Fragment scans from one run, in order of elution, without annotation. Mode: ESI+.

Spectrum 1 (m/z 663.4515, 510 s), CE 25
184.0729:100.00; 495.2649:20.18; 185.0765:16.24; 551.3274:15.59; 522.4589:14.14
607.3896:9.30; 439.2025:3.90; 86.0967:2.10; 521.4564:1.07

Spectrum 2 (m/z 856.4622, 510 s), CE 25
184.0729:100.00; 305.9793:8.72; 586.2428:7.85; 86.0968:5.30; 350.9765:2.52
797.5081:2.45; 88.1125:2.39; 207.9977:2.34; 124.9997:2.15; 536.2661:2.08
673.5155:2.06; 146.9814:1.34; 788.4779:1.23; 323.9893:1.00

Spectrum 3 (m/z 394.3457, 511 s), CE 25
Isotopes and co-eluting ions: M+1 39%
394.3464:100.00; 364.2582:0.69; 355.2507:0.56

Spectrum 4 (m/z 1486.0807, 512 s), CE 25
184.0729:100.00; 730.5370:11.18; 756.5525:11.16; 1486.0802:4.15; 86.0968:4.05
198.0885:1.90; 104.1072:1.50; 124.9998:1.19; 711.5408:1.14; 652.4678:1.09

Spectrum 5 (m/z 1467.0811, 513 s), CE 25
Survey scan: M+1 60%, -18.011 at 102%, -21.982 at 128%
711.5399:100.00; 652.4666:99.56; 528.4742:75.00; 778.5342:61.82; 595.4682:36.69
86.0968:32.59; 146.9816:31.27; 719.4606:28.98; 184.0731:20.52; 573.4861:8.49
198.0887:7.84; 1467.0846:7.61; 779.5369:3.78; 653.4703:3.69

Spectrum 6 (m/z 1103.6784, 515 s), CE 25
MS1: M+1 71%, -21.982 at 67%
1103.6791:100.00; 900.5996:6.20; 184.0735:0.91; 146.9821:0.78; 86.0966:0.61

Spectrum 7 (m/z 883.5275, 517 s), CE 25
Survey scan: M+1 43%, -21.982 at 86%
283.0182:100.00; 184.0729:37.96; 883.5255:20.35; 601.5174:13.60; 623.4992:11.29
185.0761:4.63; 339.2885:4.03; 265.0079:2.73; 86.0969:2.50; 324.0444:1.61
95.0858:1.59; 815.4900:1.58; 81.0702:1.37; 203.0519:1.27

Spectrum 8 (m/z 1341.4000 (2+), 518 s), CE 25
310.2118:100.00; 211.1436:90.92; 537.3364:68.21; 763.5067:66.21; 559.3593:62.79
381.2491:56.54; 373.2806:54.93; 183.1488:54.88; 862.5740:50.83; 933.6117:49.63
650.4218:48.44; 315.1811:48.41; 636.4078:44.90; 438.2687:40.53

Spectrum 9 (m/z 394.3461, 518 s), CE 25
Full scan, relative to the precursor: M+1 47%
394.3460:100.00; 130.1590:0.79

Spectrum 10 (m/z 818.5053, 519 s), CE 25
184.0729:100.00; 86.0968:4.21; 759.4349:1.72; 124.9998:1.68; 162.9553:1.36

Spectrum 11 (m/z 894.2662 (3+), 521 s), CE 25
86.0968:100.00; 129.1021:36.55; 315.1805:33.50; 199.1801:31.96; 184.0728:29.64
245.1856:28.74; 722.4662:24.29; 227.1746:22.63; 589.5182:22.24; 722.9677:20.58
545.3531:20.45; 488.8102:18.85; 630.4059:17.32; 836.0563:17.14

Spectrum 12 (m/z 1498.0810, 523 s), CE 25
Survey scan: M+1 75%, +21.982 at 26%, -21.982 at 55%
184.0729:100.00; 780.5500:11.15; 718.5367:9.33; 86.0968:6.43; 1498.0780:4.87
146.9815:4.56; 779.5363:3.50; 198.0886:3.42; 741.5240:2.90; 778.5344:2.25
740.5182:2.10; 742.5343:2.05; 596.4715:1.89; 595.4681:1.74

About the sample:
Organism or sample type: Homo sapiens
MS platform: ABI Sciex 6600 TripleTOF
Sample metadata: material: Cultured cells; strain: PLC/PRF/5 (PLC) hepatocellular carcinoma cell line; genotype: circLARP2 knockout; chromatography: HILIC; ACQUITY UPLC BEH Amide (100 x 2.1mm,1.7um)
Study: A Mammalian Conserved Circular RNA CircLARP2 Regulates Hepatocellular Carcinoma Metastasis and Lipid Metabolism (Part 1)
